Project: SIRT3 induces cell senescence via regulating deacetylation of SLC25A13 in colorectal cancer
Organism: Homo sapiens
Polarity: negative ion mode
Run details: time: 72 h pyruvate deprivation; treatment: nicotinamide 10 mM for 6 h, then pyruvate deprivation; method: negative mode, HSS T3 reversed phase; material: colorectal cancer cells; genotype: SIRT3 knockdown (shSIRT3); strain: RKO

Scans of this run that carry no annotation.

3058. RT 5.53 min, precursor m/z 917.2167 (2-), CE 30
mz: 128.0333,143.0443,160.0056,179.0446,210.0872,254.0770,272.0876,288.0646,304.0602,306.0753,307.0782,338.0476,611.1418,612.1449,613.1400
rel_int: 12,15,7,6,5,13,31,4,9,79,7,7,100,23,6

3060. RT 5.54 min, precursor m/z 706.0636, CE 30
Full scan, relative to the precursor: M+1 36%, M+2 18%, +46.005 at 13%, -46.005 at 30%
mz: 99.9239,210.9571,235.9871,243.9593,257.9209,275.9315,300.9612,321.0038,326.9615,336.0147,339.0153,354.9920,355.9940,386.9633,387.9651,401.9761,402.9753,456.9128,531.0175,532.0172,660.0605,661.0637
rel_int: 13,6,7,5,7,6,5,59,16,5,7,79,15,66,8,56,5,4,66,5,100,26

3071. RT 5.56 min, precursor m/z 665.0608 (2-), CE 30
mz: 215.9407,230.9518,231.9535,256.9656,262.9193,311.9913,314.9973,316.0003,326.0067,341.9833,358.9865,359.9938,360.9953,391.9663,647.0505,665.0613
rel_int: 4,65,3,6,7,4,8,4,18,5,23,84,10,16,6,100

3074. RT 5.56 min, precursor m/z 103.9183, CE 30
mz: 59.0121,72.9912,75.0069,87.9235,103.9183
rel_int: 3,8,8,4,100

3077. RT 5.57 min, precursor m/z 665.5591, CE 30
mz: 215.9406,228.9344,230.9518,231.9536,232.9497,256.9651,262.9225,262.9424,282.0169,311.9926,314.9973,316.0005,326.0068,327.0089,341.9839,358.9868,359.9939,360.9949,361.9934,391.9661,647.0495
rel_int: 7,4,94,9,7,9,6,10,4,5,9,5,21,4,6,31,100,20,5,20,4

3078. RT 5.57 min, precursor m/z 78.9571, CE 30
mz: 63.9606,78.9572
rel_int: 3,100

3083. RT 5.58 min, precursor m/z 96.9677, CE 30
mz: 78.9572,96.9678
rel_int: 100,18

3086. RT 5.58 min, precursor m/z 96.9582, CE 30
mz: 78.9572,96.9582
rel_int: 100,51

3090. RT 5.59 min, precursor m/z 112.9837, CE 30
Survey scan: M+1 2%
mz: 68.9938,69.0328,70.0214,85.0276,95.9504,112.9835
rel_int: 100,21,5,20,7,8

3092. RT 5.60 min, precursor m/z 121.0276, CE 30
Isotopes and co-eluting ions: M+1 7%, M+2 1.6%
mz: 66.0330,94.0280,108.0198,121.0276
rel_int: 1,16,1,100

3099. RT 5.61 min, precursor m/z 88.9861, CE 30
mz: 60.9913,71.0120,87.0069,88.9861
rel_int: 100,6,4,67

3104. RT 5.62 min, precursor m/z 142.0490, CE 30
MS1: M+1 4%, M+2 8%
mz: 71.0476,99.0432,135.0354,142.0491
rel_int: 5,11,6,100

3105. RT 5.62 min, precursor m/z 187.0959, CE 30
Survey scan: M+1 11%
mz: 59.0119,61.9866,78.9571,84.9368,87.9236,97.0640,99.9239,115.9189,116.9267,122.8921,123.9445,125.0953,125.8713,126.0987,141.8663,142.9258,143.8972,157.8615,159.8771,159.8915,175.9403,187.0959
rel_int: 5,17,5,5,8,6,36,19,13,5,5,100,6,7,85,5,4,4,46,6,4,78

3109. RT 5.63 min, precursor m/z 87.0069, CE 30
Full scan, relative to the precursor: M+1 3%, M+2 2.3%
mz: 59.0119,69.4193,69.4226,70.4324,70.5164,82.3176,87.0069
rel_int: 3,3,4,2,2,2,100

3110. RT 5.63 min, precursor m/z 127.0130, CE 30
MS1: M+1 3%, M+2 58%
mz: 61.9187,78.9070,82.0279,83.0481,84.0437,127.0129
rel_int: 3,4,21,6,6,100

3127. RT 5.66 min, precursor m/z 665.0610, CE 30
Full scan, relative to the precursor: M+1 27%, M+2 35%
mz: 215.9404,230.9518,231.9540,232.9440,256.9657,262.9221,262.9465,311.9913,314.9974,316.0000,326.0070,341.9842,358.9866,359.9939,360.9952,391.9660,647.0523,665.0610
rel_int: 8,100,5,5,11,6,14,6,9,7,24,8,26,100,13,19,4,59

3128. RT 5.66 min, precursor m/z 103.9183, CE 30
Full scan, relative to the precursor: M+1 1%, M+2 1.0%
mz: 59.0119,72.9912,74.0227,75.0070,87.9236,103.9183
rel_int: 3,7,1,6,4,100

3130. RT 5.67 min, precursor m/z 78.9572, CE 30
mz: 63.9607,68.1260,78.9572
rel_int: 3,5,100

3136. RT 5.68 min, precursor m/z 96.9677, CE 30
mz: 78.9572,96.9678
rel_int: 100,17

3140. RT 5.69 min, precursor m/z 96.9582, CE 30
mz: 78.9572,96.9582
rel_int: 100,41

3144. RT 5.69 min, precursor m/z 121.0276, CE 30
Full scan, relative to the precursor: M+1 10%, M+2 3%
mz: 66.0329,94.0279,108.0195,121.0276
rel_int: 1,17,1,100

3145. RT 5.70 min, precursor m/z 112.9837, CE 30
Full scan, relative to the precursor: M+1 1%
mz: 68.9939,69.0328,85.0278,112.9836
rel_int: 100,20,18,7

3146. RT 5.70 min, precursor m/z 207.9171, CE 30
mz: 61.9866,87.9234,103.9183,104.9261,105.9339,106.9418,118.9417,119.9368,123.9446,125.8713,127.8683,157.8610,159.8582,162.8375,163.8454,163.9269,179.9346
rel_int: 34,54,100,10,10,10,6,5,31,9,16,6,9,8,8,12,20

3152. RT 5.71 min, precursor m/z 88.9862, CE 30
mz: 60.9913,71.0120,87.0068,88.9862
rel_int: 100,11,4,48

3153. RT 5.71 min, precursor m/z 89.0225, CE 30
mz: 60.9913,71.0118,89.0225
rel_int: 36,4,100

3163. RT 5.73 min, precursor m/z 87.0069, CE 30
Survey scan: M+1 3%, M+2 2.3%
mz: 54.0319,59.0120,87.0069
rel_int: 1,6,100

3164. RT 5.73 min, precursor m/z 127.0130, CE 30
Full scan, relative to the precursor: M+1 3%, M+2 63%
mz: 82.0279,83.0117,83.0482,84.0436,86.0227,127.0130
rel_int: 20,4,5,7,7,100

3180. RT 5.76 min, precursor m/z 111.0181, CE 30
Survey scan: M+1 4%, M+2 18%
mz: 55.0171,67.0172,67.0283,68.0122,69.9412,78.9574,83.0121,83.0485,107.9287,111.0181
rel_int: 1,1,1,1,1,1,1,1,1,100

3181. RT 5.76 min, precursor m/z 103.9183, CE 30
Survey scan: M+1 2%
mz: 59.0120,72.9912,75.0069,87.9235,103.9183
rel_int: 2,7,6,3,100

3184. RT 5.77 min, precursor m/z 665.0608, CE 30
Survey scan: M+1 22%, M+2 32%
mz: 215.9396,230.9518,256.9680,262.9454,314.9982,326.0067,358.9865,359.9933,360.9955,391.9655,665.0619
rel_int: 7,97,7,12,9,17,26,100,14,16,62

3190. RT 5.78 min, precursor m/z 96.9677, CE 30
mz: 78.9571,96.9677
rel_int: 100,17

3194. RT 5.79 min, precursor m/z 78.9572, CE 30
mz: 63.9607,68.0780,68.5368,78.9572
rel_int: 1,1,3,100

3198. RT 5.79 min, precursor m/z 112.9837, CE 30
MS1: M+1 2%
mz: 68.9939,69.0327,71.0120,85.0277,112.9835
rel_int: 100,28,4,22,8

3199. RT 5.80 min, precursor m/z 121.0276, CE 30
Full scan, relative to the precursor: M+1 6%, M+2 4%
mz: 66.0331,68.9199,93.0324,94.0279,108.0196,121.0276
rel_int: 1,1,1,16,1,100

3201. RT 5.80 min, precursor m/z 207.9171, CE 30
mz: 61.9866,87.9235,103.9183,104.9260,105.9339,106.9417,118.9421,119.9371,123.9445,125.8713,127.8684,157.8612,159.8583,162.8374,163.8451,163.9270,179.9347
rel_int: 37,53,100,12,11,13,5,6,33,13,24,6,13,11,13,12,22

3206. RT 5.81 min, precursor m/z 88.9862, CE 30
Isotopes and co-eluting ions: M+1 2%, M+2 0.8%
mz: 60.9913,71.0122,88.9862
rel_int: 100,8,63

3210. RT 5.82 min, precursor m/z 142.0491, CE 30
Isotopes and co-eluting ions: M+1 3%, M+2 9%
mz: 99.0426,114.0544,142.0491
rel_int: 6,5,100

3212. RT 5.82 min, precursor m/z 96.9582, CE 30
mz: 78.9572,96.9582
rel_int: 100,38

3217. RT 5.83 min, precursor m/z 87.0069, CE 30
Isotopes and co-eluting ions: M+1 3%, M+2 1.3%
mz: 54.0817,59.0119,66.5356,69.4187,84.4061,87.0069
rel_int: 2,5,2,7,2,100

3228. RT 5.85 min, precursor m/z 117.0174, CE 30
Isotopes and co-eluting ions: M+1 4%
mz: 59.0121,72.0074,73.0277,74.0230,99.0068,99.9239,117.0174
rel_int: 5,5,100,8,10,12,26

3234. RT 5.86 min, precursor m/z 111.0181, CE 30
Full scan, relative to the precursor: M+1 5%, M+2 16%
mz: 61.0035,67.0169,68.0123,68.0234,69.9395,70.0281,83.0120,84.0438,111.0181
rel_int: 1,1,2,1,1,1,1,1,100

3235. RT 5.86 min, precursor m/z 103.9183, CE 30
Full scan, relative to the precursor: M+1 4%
mz: 57.0198,59.0119,72.9913,75.0070,87.9236,103.9183
rel_int: 1,2,6,6,2,100

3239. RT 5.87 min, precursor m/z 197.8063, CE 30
mz: 61.9866,103.9183,122.8922,123.9001,141.9107,153.8981,154.9026,155.1061,160.8403,162.8373,169.9054,197.8063
rel_int: 22,51,15,14,38,27,5,4,29,86,8,100

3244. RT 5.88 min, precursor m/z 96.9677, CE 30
mz: 78.9572,96.9678
rel_int: 100,17

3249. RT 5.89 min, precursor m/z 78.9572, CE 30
mz: 63.9607,71.0340,78.9572
rel_int: 3,1,100

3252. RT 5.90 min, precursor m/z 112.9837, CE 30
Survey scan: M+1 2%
mz: 68.9938,69.0328,85.0276
rel_int: 100,25,19

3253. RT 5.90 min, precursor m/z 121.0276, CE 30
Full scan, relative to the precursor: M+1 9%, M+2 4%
mz: 66.0330,94.0279,108.0196,121.0276
rel_int: 1,17,1,100

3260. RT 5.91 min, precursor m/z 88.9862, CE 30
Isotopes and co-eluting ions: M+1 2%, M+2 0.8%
mz: 59.0120,60.9913,71.0120,88.9862
rel_int: 5,100,5,58

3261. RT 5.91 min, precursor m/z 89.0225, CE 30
mz: 60.9913,71.0118,87.0069,89.0225
rel_int: 40,4,3,100

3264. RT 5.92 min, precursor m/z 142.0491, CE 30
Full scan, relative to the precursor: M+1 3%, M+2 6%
mz: 71.0122,75.0348,85.0278,99.0431,100.0386,142.0490
rel_int: 4,4,4,7,7,100

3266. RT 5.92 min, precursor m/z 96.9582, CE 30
mz: 78.9572,96.9582
rel_int: 100,36

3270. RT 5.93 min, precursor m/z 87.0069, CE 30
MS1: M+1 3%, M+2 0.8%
mz: 57.2786,59.0118,61.5137,67.5043,67.5082,72.2850,78.5037,81.1667,82.2906,87.0069
rel_int: 2,4,2,29,5,2,2,2,2,100

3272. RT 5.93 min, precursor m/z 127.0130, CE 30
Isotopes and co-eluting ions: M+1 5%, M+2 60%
mz: 68.9620,71.0117,82.0279,83.0483,84.0435,85.0276,86.0228,120.8401,127.0129
rel_int: 21,4,24,7,5,6,7,4,100

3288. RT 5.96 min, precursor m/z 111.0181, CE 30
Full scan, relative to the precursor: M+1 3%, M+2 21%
mz: 68.0122,69.9404,84.0075,84.0435,111.0181
rel_int: 2,1,1,1,100

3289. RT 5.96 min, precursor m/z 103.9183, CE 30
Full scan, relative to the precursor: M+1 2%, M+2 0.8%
mz: 59.0120,72.9913,74.0226,75.0069,87.9234,103.9183
rel_int: 2,6,1,6,3,100

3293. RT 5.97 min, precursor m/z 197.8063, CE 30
mz: 61.9866,78.9572,103.9183,122.8921,123.9002,141.9108,153.8981,154.9039,160.8403,162.8373,169.9056,197.8064
rel_int: 19,4,42,12,15,35,25,7,35,87,7,100

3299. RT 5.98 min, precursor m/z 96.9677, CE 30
mz: 78.9572,96.9678
rel_int: 100,19

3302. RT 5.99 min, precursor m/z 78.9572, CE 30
mz: 63.9607,69.1220,78.9572
rel_int: 3,3,100

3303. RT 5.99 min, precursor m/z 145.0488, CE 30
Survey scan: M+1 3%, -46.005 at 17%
mz: 59.0121,81.0326,83.0485,100.9519,101.0590,101.9290,101.9501,102.0329,102.0542,115.9187,118.0281,127.0378,128.0331,131.9113,145.0486
rel_int: 12,8,100,6,89,7,13,37,11,9,8,7,8,6,47

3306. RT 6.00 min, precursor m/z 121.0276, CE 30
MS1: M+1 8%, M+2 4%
mz: 93.0327,94.0280,108.0196,121.0276
rel_int: 1,17,1,100
